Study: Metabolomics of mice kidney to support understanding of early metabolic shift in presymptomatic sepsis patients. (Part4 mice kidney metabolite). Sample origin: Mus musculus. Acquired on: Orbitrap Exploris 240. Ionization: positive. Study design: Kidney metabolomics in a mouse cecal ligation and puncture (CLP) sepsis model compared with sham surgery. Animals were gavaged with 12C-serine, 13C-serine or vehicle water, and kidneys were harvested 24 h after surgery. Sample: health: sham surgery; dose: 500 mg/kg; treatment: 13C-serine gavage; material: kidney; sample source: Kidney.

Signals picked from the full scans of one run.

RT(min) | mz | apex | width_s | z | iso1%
6.40 | 332.218 | 9.6e4 | 7 | - | -
6.40 | 354.200 | 9.2e4 | 5 | - | -
6.41 | 202.084 | 9.3e5 | 3 | - | -
6.41 | 163.075 | 5.2e5 | 3 | - | -
6.41 | 121.065 | 2.3e5 | 3 | - | -
6.41 | 687.836 | 1.7e5 | 3 | - | -
6.41 | 278.232 | 1.2e5 | 3 | - | -
6.41 | 581.380 | 1.1e5 | 3 | - | -
6.41 | 629.817 | 1.1e5 | 3 | - | -
6.41 | 675.027 | 1.0e5 | 4 | - | -
6.41 | 600.325 | 9.8e4 | 3 | - | -
6.42 | 649.341 | 7.1e5 | 3 | 2 | 75
6.42 | 324.189 | 4.7e5 | 4 | - | -
6.42 | 490.287 | 4.0e5 | 3 | - | -
6.42 | 306.145 | 2.7e5 | 3 | - | -
6.43 | 402.233 | 7.3e5 | 3 | 1 | 19
6.43 | 302.208 | 6.1e5 | 5 | 1 | 19
6.43 | 97.076 | 4.9e5 | 53 | - | -
6.43 | 358.222 | 4.2e5 | 3 | - | -
6.43 | 544.789 | 3.2e5 | 3 | 2 | 66
6.43 | 525.635 | 3.1e5 | 3 | 3 | 69
6.43 | 736.074 | 2.1e5 | 3 | 3 | 142
6.43 | 581.625 | 1.9e5 | 3 | 3 | 118
6.43 | 805.974 | 1.2e5 | 4 | - | -
6.43 | 211.144 | 9.6e4 | 4 | - | -
6.45 | 295.165 | 6.8e5 | 3 | - | -
6.45 | 105.033 | 5.4e5 | 3 | - | -
6.45 | 638.987 | 4.4e5 | 3 | 3 | 116
6.45 | 180.065 | 4.4e5 | 3 | - | -
6.45 | 701.913 | 4.1e5 | 3 | 2 | 69
6.45 | 504.510 | 3.5e5 | 3 | - | -
6.45 | 780.947 | 3.3e5 | 3 | 2 | 117
6.45 | 504.260 | 3.1e5 | 3 | 2 | 59
6.45 | 704.688 | 3.0e5 | 3 | 3 | 74
6.45 | 129.055 | 2.8e5 | 3 | - | -
6.45 | 302.150 | 2.3e5 | 3 | - | -
6.45 | 81.070 | 1.8e5 | 3 | - | -
6.45 | 101.060 | 1.8e5 | 4 | - | -
6.45 | 374.238 | 1.5e5 | 4 | - | -
6.45 | 632.011 | 9.7e4 | 3 | - | -
6.46 | 583.377 | 7.4e5 | 5 | 2 | 75
6.46 | 260.130 | 6.8e5 | 3 | - | -
6.46 | 202.180 | 6.5e5 | 3 | - | -
6.46 | 694.342 | 4.7e5 | 3 | 2 | 85
6.46 | 360.202 | 3.9e5 | 3 | - | -
6.46 | 281.150 | 3.7e5 | 3 | - | -
6.46 | 198.112 | 3.7e5 | 3 | - | -
6.46 | 184.097 | 3.6e5 | 3 | - | -
6.46 | 596.584 | 2.8e5 | 3 | - | -
6.46 | 596.835 | 2.7e5 | 3 | - | -
6.46 | 259.134 | 2.1e5 | 3 | - | -
6.46 | 174.112 | 1.5e5 | 3 | - | -
6.46 | 116.986 | 1.5e5 | 85 | - | -
6.46 | 462.291 | 1.3e5 | 3 | - | -
6.46 | 127.075 | 1.3e5 | 4 | - | -
6.46 | 76.039 | 1.3e5 | 3 | - | -
6.46 | 564.677 | 1.2e5 | 3 | - | -
6.46 | 528.292 | 1.2e5 | 3 | - | -
6.46 | 160.097 | 1.2e5 | 3 | - | -
6.46 | 130.050 | 1.1e5 | 3 | - | -
6.46 | 131.070 | 1.1e5 | 9 | - | -
6.47 | 795.109 | 1.1e6 | 3 | 3 | 112
6.47 | 733.901 | 4.3e5 | 3 | 2 | 88
6.47 | 156.102 | 2.3e5 | 4 | - | -
6.47 | 599.848 | 1.8e5 | 2 | - | -
6.47 | 282.112 | 1.8e5 | 3 | - | -
6.47 | 189.112 | 1.6e5 | 3 | - | -
6.47 | 389.923 | 1.1e5 | 6 | - | -
6.48 | 567.290 | 1.0e6 | 3 | 3 | 93
6.48 | 371.228 | 6.4e5 | 3 | - | -
6.48 | 389.588 | 3.2e5 | 6 | - | -
6.48 | 676.681 | 2.4e5 | 3 | 3 | 72
6.48 | 595.998 | 2.2e5 | 3 | - | -
6.48 | 474.293 | 2.0e5 | 3 | - | -
6.48 | 328.197 | 2.0e5 | 3 | - | -
6.48 | 460.239 | 2.0e5 | 3 | - | -
6.48 | 158.027 | 1.7e5 | 185 | - | -
6.48 | 477.271 | 1.5e5 | 3 | - | -
6.48 | 850.432 | 1.5e5 | 3 | - | -
6.48 | 625.321 | 1.1e5 | 3 | - | -
6.48 | 766.399 | 1.1e5 | 3 | - | -
6.48 | 359.228 | 9.5e4 | 5 | - | -
6.49 | 298.116 | 8.6e5 | 3 | - | -
6.49 | 117.070 | 8.1e5 | 4 | 1 | 11
6.49 | 205.083 | 7.8e5 | 3 | - | -
6.49 | 249.127 | 6.5e5 | 3 | - | -
6.49 | 430.262 | 6.0e5 | 3 | 2 | 48
6.49 | 259.108 | 4.4e5 | 3 | - | -
6.49 | 573.817 | 3.9e5 | 3 | 2 | 71
6.49 | 450.761 | 3.6e5 | 3 | 2 | 50
6.49 | 158.118 | 1.3e5 | 5 | - | -
6.49 | 625.843 | 1.2e5 | 3 | 2 | 63
6.50 | 430.244 | 8.7e5 | 3 | 1 | 20
6.50 | 559.672 | 8.1e5 | 3 | 3 | 105
6.50 | 420.006 | 3.7e5 | 3 | 2 | 40
6.50 | 258.170 | 3.5e5 | 3 | - | -
6.50 | 420.256 | 3.0e5 | 3 | - | -
6.50 | 627.840 | 2.6e5 | 2 | - | -
6.50 | 478.318 | 2.6e5 | 3 | - | -
6.50 | 656.367 | 2.0e5 | 3 | - | -
6.50 | 841.761 | 1.7e5 | 3 | - | -
6.50 | 778.384 | 1.5e5 | 3 | - | -
6.50 | 179.128 | 9.3e4 | 6 | - | -
6.51 | 295.165 | 8.8e5 | 3 | 1 | 17
6.51 | 616.331 | 4.3e5 | 3 | 1 | 32
6.51 | 492.817 | 4.0e5 | 3 | 2 | 61
6.51 | 330.143 | 2.3e5 | 3 | - | -
6.51 | 808.419 | 1.4e5 | 3 | - | -
6.51 | 790.661 | 1.3e5 | 3 | 2 | 82
6.51 | 218.139 | 1.2e5 | 5 | - | -
6.51 | 373.281 | 1.2e5 | 3 | - | -
6.52 | 787.955 | 5.9e5 | 3 | 2 | 94
6.52 | 446.260 | 4.9e5 | 3 | 1 | 25
6.52 | 387.260 | 4.2e5 | 5 | - | -
6.52 | 414.249 | 4.1e5 | 3 | 1 | 30
6.52 | 287.137 | 3.6e5 | 3 | - | -
6.52 | 200.128 | 3.2e5 | 3 | - | -
6.52 | 526.961 | 2.6e5 | 3 | 3 | 72
6.52 | 316.212 | 2.1e5 | 3 | - | -
6.52 | 603.000 | 2.1e5 | 3 | 3 | 97
6.52 | 401.287 | 1.8e5 | 3 | - | -
6.52 | 166.086 | 1.7e5 | 3 | - | -
6.52 | 636.357 | 1.3e5 | 3 | 3 | 93
6.52 | 808.671 | 1.1e5 | 3 | - | -
6.52 | 409.243 | 1.0e5 | 7 | - | -
6.52 | 433.260 | 1.0e5 | 4 | - | -
6.53 | 174.149 | 6.1e5 | 3 | - | -
6.53 | 673.358 | 4.9e5 | 3 | 2 | 63
6.53 | 665.336 | 2.2e5 | 3 | 2 | 74
6.53 | 535.939 | 2.2e5 | 3 | - | -
6.53 | 310.174 | 1.8e5 | 4 | - | -
6.53 | 571.962 | 1.6e5 | 3 | - | -
6.53 | 782.722 | 1.6e5 | 3 | 3 | 122
6.53 | 409.724 | 1.6e5 | 3 | - | -
6.53 | 297.191 | 1.6e5 | 3 | - | -
6.53 | 99.044 | 1.5e5 | 8 | - | -
6.53 | 314.217 | 1.3e5 | 7 | - | -
6.53 | 660.603 | 1.2e5 | 3 | - | -
6.53 | 160.133 | 1.1e5 | 3 | - | -
6.53 | 684.353 | 1.1e5 | 3 | - | -
6.54 | 274.176 | 1.1e6 | 3 | - | -
6.54 | 296.158 | 4.4e5 | 3 | - | -
6.54 | 386.719 | 4.1e5 | 3 | - | -
6.54 | 534.296 | 4.0e5 | 3 | 2 | 60
6.54 | 681.674 | 3.8e5 | 2 | 3 | 103
6.54 | 787.913 | 3.7e5 | 3 | 2 | 89
6.54 | 256.166 | 3.4e5 | 3 | - | -
6.54 | 257.150 | 3.3e5 | 3 | - | -
6.54 | 195.088 | 2.3e5 | 3 | - | -
6.54 | 491.250 | 2.1e5 | 3 | - | -
6.54 | 485.281 | 1.8e5 | 3 | - | -
6.54 | 418.265 | 1.6e5 | 3 | - | -
6.54 | 484.277 | 1.2e5 | 3 | - | -
6.54 | 682.380 | 1.1e5 | 3 | - | -
6.54 | 217.107 | 1.1e5 | 5 | - | -
6.56 | 485.327 | 1.0e6 | 3 | 2 | 51
6.56 | 636.826 | 1.0e6 | 3 | 2 | 68
6.56 | 738.715 | 9.3e5 | 3 | 3 | 123
6.56 | 522.289 | 9.0e5 | 3 | 3 | 95
6.56 | 503.325 | 7.2e5 | 3 | 1 | 29
6.56 | 252.166 | 6.8e5 | 3 | 2 | 31
6.56 | 554.539 | 5.3e5 | 3 | - | -
6.56 | 554.288 | 4.6e5 | 3 | 2 | 84
6.56 | 372.202 | 3.9e5 | 3 | - | -
6.56 | 285.124 | 3.7e5 | 4 | - | -
6.56 | 643.872 | 1.3e5 | 4 | - | -
6.56 | 213.073 | 1.2e5 | 3 | - | -
6.56 | 682.632 | 1.1e5 | 3 | - | -
6.57 | 554.987 | 3.4e5 | 3 | 3 | 112
6.57 | 586.979 | 3.3e5 | 3 | 3 | 87
6.57 | 782.931 | 3.0e5 | 3 | 2 | 79
6.57 | 488.308 | 2.3e5 | 3 | - | -
6.57 | 630.328 | 2.2e5 | 4 | - | -
6.57 | 320.161 | 1.8e5 | 3 | - | -
6.57 | 478.272 | 1.8e5 | 3 | - | -
6.58 | 304.166 | 1.1e6 | 3 | - | -
6.58 | 775.406 | 1.0e6 | 3 | 3 | 105
6.58 | 332.218 | 4.8e5 | 3 | - | -
6.58 | 273.121 | 4.8e5 | 3 | - | -
6.58 | 582.056 | 3.7e5 | 3 | - | -
6.58 | 581.806 | 3.2e5 | 3 | - | -
6.58 | 223.154 | 2.4e5 | 5 | - | -
6.58 | 269.126 | 2.2e5 | 3 | - | -
6.58 | 578.359 | 2.1e5 | 3 | - | -
6.58 | 120.081 | 1.8e5 | 3 | - | -
6.58 | 201.123 | 1.3e5 | 5 | - | -
6.59 | 282.142 | 8.3e5 | 3 | - | -
6.59 | 469.602 | 7.8e5 | 3 | 3 | 75
6.59 | 260.160 | 6.2e5 | 3 | - | -
6.59 | 329.150 | 5.7e5 | 3 | - | -
6.59 | 743.721 | 2.0e5 | 3 | - | -
6.59 | 318.202 | 9.8e4 | 3 | - | -
6.60 | 346.234 | 9.4e5 | 3 | - | -
6.60 | 267.168 | 9.1e5 | 3 | - | -
6.60 | 368.216 | 8.8e5 | 3 | - | -
6.60 | 86.096 | 8.2e5 | 3 | - | -
6.60 | 489.275 | 4.1e5 | 3 | 2 | 48
6.60 | 458.309 | 3.3e5 | 2 | - | -
6.60 | 295.165 | 2.6e5 | 3 | - | -
6.60 | 302.207 | 2.5e5 | 5 | - | -
6.60 | 558.832 | 2.2e5 | 3 | - | -
6.60 | 372.223 | 2.1e5 | 3 | - | -
6.60 | 399.261 | 1.7e5 | 3 | - | -
6.60 | 553.839 | 1.2e5 | 3 | - | -
6.60 | 171.113 | 1.1e5 | 5 | - | -
6.60 | 187.108 | 1.1e5 | 3 | - | -
6.61 | 373.281 | 1.0e6 | 3 | - | -
6.61 | 848.767 | 8.4e5 | 3 | 3 | 148
6.61 | 296.158 | 6.5e5 | 3 | - | -
6.61 | 497.480 | 5.5e5 | 3 | 2 | 65
6.61 | 637.078 | 5.3e5 | 3 | - | -
6.61 | 415.219 | 4.7e5 | 3 | - | -
6.61 | 256.166 | 4.6e5 | 3 | - | -
6.61 | 490.287 | 4.6e5 | 3 | - | -
6.61 | 336.192 | 4.5e5 | 3 | - | -
6.61 | 549.783 | 4.3e5 | 3 | 2 | 58
6.61 | 257.150 | 4.2e5 | 3 | - | -
6.61 | 203.139 | 3.8e5 | 3 | - | -
6.61 | 358.174 | 3.3e5 | 3 | - | -
6.61 | 225.160 | 2.4e5 | 3 | - | -
6.61 | 288.192 | 2.1e5 | 3 | - | -
6.61 | 699.418 | 1.9e5 | 3 | 2 | 59
6.61 | 713.368 | 1.7e5 | 3 | - | -
6.61 | 772.241 | 1.3e5 | 2 | - | -
6.61 | 574.319 | 1.2e5 | 3 | - | -
6.62 | 413.756 | 6.6e5 | 3 | 2 | 39
6.62 | 518.801 | 5.5e5 | 3 | 2 | 59
6.62 | 187.096 | 3.2e5 | 3 | - | -
6.62 | 478.266 | 3.2e5 | 3 | 3 | 68
6.62 | 716.895 | 2.7e5 | 3 | 2 | 75
6.62 | 561.299 | 2.5e5 | 3 | - | -
6.62 | 758.963 | 1.3e5 | 3 | - | -
6.63 | 194.081 | 1.2e6 | 3 | - | -
6.63 | 853.438 | 1.2e6 | 3 | 3 | 137
6.63 | 640.331 | 9.4e5 | 3 | 2 | 93
6.63 | 255.132 | 6.5e5 | 3 | - | -
6.63 | 76.039 | 5.9e5 | 3 | - | -
6.63 | 641.083 | 4.6e5 | 3 | - | -
6.63 | 373.245 | 3.9e5 | 3 | - | -
6.63 | 794.921 | 3.4e5 | 3 | 2 | 81
6.63 | 553.660 | 3.2e5 | 3 | 3 | 123
6.63 | 216.063 | 2.6e5 | 3 | - | -
6.63 | 514.982 | 2.0e5 | 3 | - | -
6.63 | 561.550 | 2.0e5 | 3 | - | -
6.63 | 395.227 | 1.8e5 | 4 | - | -
6.63 | 584.802 | 1.6e5 | 3 | 2 | 71
6.63 | 209.078 | 1.3e5 | 3 | - | -
6.63 | 111.080 | 1.3e5 | 11 | - | -
6.63 | 462.291 | 1.2e5 | 3 | - | -
6.63 | 845.439 | 1.1e5 | 4 | - | -
6.64 | 377.146 | 1.2e6 | 3 | - | -
6.64 | 657.675 | 1.1e6 | 3 | 3 | 98
6.64 | 399.128 | 7.8e5 | 3 | - | -
6.64 | 346.180 | 4.8e5 | 3 | - | -
6.64 | 334.223 | 4.0e5 | 3 | - | -
6.64 | 623.842 | 2.9e5 | 5 | 2 | 64
6.64 | 553.275 | 2.4e5 | 3 | 3 | 88
6.64 | 623.592 | 2.3e5 | 4 | 2 | 117
6.64 | 358.710 | 2.0e5 | 3 | - | -
6.64 | 830.426 | 1.5e5 | 3 | - | -
6.64 | 334.179 | 1.3e5 | 5 | - | -
6.64 | 746.468 | 1.3e5 | 3 | - | -
6.64 | 359.229 | 1.3e5 | 4 | - | -
6.64 | 91.054 | 1.2e5 | 3 | - | -
6.64 | 829.908 | 1.0e5 | 3 | - | -
6.64 | 499.274 | 9.5e4 | 3 | - | -
6.66 | 212.118 | 9.2e5 | 3 | - | -
6.66 | 662.346 | 7.3e5 | 3 | 3 | 103
6.66 | 328.223 | 5.0e5 | 3 | - | -
6.66 | 668.875 | 4.8e5 | 3 | 2 | 70
6.66 | 267.180 | 3.3e5 | 7 | - | -
6.66 | 675.387 | 3.3e5 | 3 | 3 | 121
6.66 | 262.165 | 2.9e5 | 3 | - | -
6.66 | 754.917 | 2.2e5 | 3 | 2 | 83
6.66 | 350.254 | 1.7e5 | 3 | - | -
6.67 | 382.245 | 7.2e5 | 3 | - | -
6.67 | 225.121 | 5.6e5 | 3 | - | -
6.67 | 203.139 | 5.3e5 | 3 | - | -
6.67 | 612.312 | 5.1e5 | 3 | 3 | 104
6.67 | 622.958 | 3.4e5 | 3 | 3 | 95
6.67 | 906.974 | 3.2e5 | 3 | 2 | 95
6.67 | 404.227 | 2.1e5 | 3 | - | -
6.67 | 630.285 | 1.7e5 | 3 | - | -
6.67 | 516.339 | 1.6e5 | 3 | - | -
6.67 | 160.133 | 1.2e5 | 5 | - | -
6.68 | 524.782 | 8.3e5 | 3 | 2 | 72
6.68 | 534.310 | 7.0e5 | 3 | 2 | 45
6.68 | 531.790 | 3.0e5 | 3 | - | -
6.68 | 375.203 | 2.8e5 | 4 | - | -
6.68 | 463.751 | 2.3e5 | 3 | - | -
6.68 | 198.160 | 2.2e5 | 3 | - | -
6.68 | 186.112 | 1.2e5 | 5 | - | -
6.69 | 609.657 | 6.7e5 | 3 | 3 | 83
6.69 | 813.930 | 5.9e5 | 3 | 2 | 52
6.69 | 241.094 | 5.8e5 | 3 | - | -
6.69 | 172.097 | 5.4e5 | 3 | - | -
6.69 | 289.116 | 4.8e5 | 3 | - | -
6.69 | 813.679 | 3.8e5 | 3 | 2 | 121
6.69 | 185.128 | 2.7e5 | 3 | - | -
6.69 | 416.249 | 2.6e5 | 3 | - | -
6.69 | 157.133 | 2.6e5 | 3 | - | -
6.69 | 160.076 | 2.3e5 | 3 | - | -
6.69 | 255.111 | 2.3e5 | 4 | - | -
6.69 | 199.126 | 2.2e5 | 19 | - | -
6.69 | 253.116 | 1.6e5 | 3 | - | -
6.69 | 724.967 | 1.6e5 | 7 | 2 | 119
6.69 | 601.356 | 1.5e5 | 3 | - | -
6.69 | 208.133 | 1.0e5 | 3 | - | -
6.70 | 804.163 | 1.1e6 | 3 | 2 | 153
6.70 | 267.134 | 9.5e5 | 3 | - | -
6.70 | 243.170 | 9.0e5 | 3 | - | -
6.70 | 332.218 | 8.9e5 | 3 | - | -
6.70 | 297.127 | 8.7e5 | 2 | - | -
6.70 | 588.306 | 7.9e5 | 3 | - | -
6.70 | 375.130 | 7.1e5 | 3 | - | -
6.70 | 263.139 | 5.7e5 | 3 | - | -
6.70 | 643.733 | 5.5e5 | 3 | - | -
6.70 | 596.039 | 5.4e5 | 3 | 2 | 76
6.70 | 588.055 | 4.9e5 | 3 | 2 | 67
6.70 | 397.112 | 4.9e5 | 3 | - | -
6.70 | 596.290 | 4.5e5 | 3 | 2 | 65
6.70 | 594.312 | 4.3e5 | 3 | - | -
6.70 | 643.933 | 4.2e5 | 3 | - | -
6.70 | 483.647 | 3.5e5 | 7 | 3 | 85
6.70 | 783.737 | 3.4e5 | 3 | 3 | 185
6.70 | 802.045 | 2.4e5 | 2 | - | -
6.70 | 644.134 | 2.4e5 | 3 | - | -
6.70 | 601.534 | 2.2e5 | 3 | - | -
6.70 | 794.050 | 1.8e5 | 2 | 3 | 205
6.70 | 588.807 | 1.7e5 | 3 | - | -
6.70 | 358.244 | 1.5e5 | 3 | - | -
6.70 | 644.334 | 1.5e5 | 2 | - | -
6.70 | 148.039 | 9.9e4 | 4 | - | -
6.71 | 586.314 | 9.1e5 | 3 | - | -
6.71 | 586.063 | 7.3e5 | 3 | 2 | 88
6.71 | 781.082 | 4.7e5 | 3 | 3 | 143
6.71 | 586.816 | 2.8e5 | 3 | - | -
6.71 | 674.051 | 2.2e5 | 3 | 3 | 94
6.71 | 789.412 | 2.2e5 | 3 | - | -
6.71 | 695.919 | 2.2e5 | 3 | 2 | 93
6.71 | 143.107 | 2.1e5 | 24 | - | -
6.71 | 165.091 | 2.0e5 | 4 | - | -
6.71 | 412.210 | 2.0e5 | 4 | - | -
6.71 | 708.335 | 1.2e5 | 3 | - | -
6.71 | 627.346 | 1.2e5 | 3 | - | -
6.71 | 360.195 | 1.1e5 | 4 | - | -
6.71 | 506.317 | 1.0e5 | 3 | - | -
6.72 | 257.150 | 6.9e5 | 3 | - | -
6.72 | 269.147 | 5.7e5 | 3 | - | -
6.72 | 275.160 | 4.6e5 | 3 | - | -
6.72 | 73.065 | 3.3e5 | 4 | - | -
6.72 | 696.170 | 3.2e5 | 3 | - | -
6.72 | 393.755 | 3.2e5 | 5 | 2 | 52
6.72 | 504.310 | 2.2e5 | 3 | - | -
6.72 | 628.664 | 2.1e5 | 3 | 3 | 100
6.72 | 149.117 | 1.5e5 | 3 | - | -
6.72 | 471.756 | 1.4e5 | 3 | - | -
6.72 | 309.181 | 1.3e5 | 3 | - | -
6.73 | 591.810 | 8.9e5 | 3 | 1 | 26
6.73 | 318.181 | 7.3e5 | 3 | - | -
6.73 | 186.149 | 6.8e5 | 3 | - | -
6.73 | 378.203 | 2.9e5 | 3 | - | -
6.73 | 578.339 | 2.2e5 | 3 | - | -
6.73 | 407.265 | 1.5e5 | 5 | - | -
6.73 | 129.091 | 1.2e5 | 3 | - | -
6.73 | 680.090 | 1.2e5 | 3 | - | -
6.73 | 724.006 | 9.6e4 | 3 | - | -
6.74 | 338.205 | 1.2e6 | 3 | 1 | 14
6.74 | 357.215 | 9.8e5 | 3 | 2 | 42
6.74 | 713.423 | 6.4e5 | 3 | 1 | 39
6.74 | 646.536 | 4.6e5 | 3 | - | -
6.74 | 807.917 | 4.1e5 | 3 | - | -
6.74 | 646.737 | 3.9e5 | 3 | - | -
6.74 | 808.168 | 3.9e5 | 3 | - | -
6.74 | 306.191 | 3.3e5 | 3 | - | -
6.74 | 646.336 | 2.8e5 | 2 | - | -
6.74 | 285.124 | 2.7e5 | 3 | - | -
6.74 | 107.085 | 2.3e5 | 5 | - | -
6.74 | 261.144 | 2.0e5 | 3 | - | -
6.74 | 510.069 | 1.3e5 | 3 | - | -
6.74 | 194.025 | 1.0e5 | 3 | - | -
6.74 | 773.398 | 1.0e5 | 3 | - | -
6.74 | 151.112 | 9.9e4 | 5 | - | -
6.76 | 273.121 | 1.0e6 | 3 | - | -
6.76 | 340.260 | 5.7e5 | 3 | 1 | 19
6.76 | 642.352 | 4.9e5 | 3 | - | -
6.76 | 180.102 | 4.5e5 | 3 | - | -
6.76 | 206.154 | 4.4e5 | 4 | - | -
6.76 | 123.117 | 3.3e5 | 4 | - | -
6.76 | 662.883 | 2.7e5 | 3 | 2 | 76
6.76 | 490.246 | 1.9e5 | 3 | - | -
6.76 | 209.115 | 1.9e5 | 3 | - | -
6.76 | 683.673 | 1.7e5 | 3 | 3 | 73
6.76 | 169.122 | 1.4e5 | 4 | - | -
6.76 | 402.200 | 1.1e5 | 5 | - | -
6.77 | 310.150 | 3.0e5 | 5 | - | -
6.77 | 215.125 | 2.8e5 | 6 | - | -
6.77 | 460.276 | 2.3e5 | 4 | - | -
6.77 | 117.091 | 2.2e5 | 10 | - | -
6.77 | 190.086 | 2.2e5 | 9 | - | -
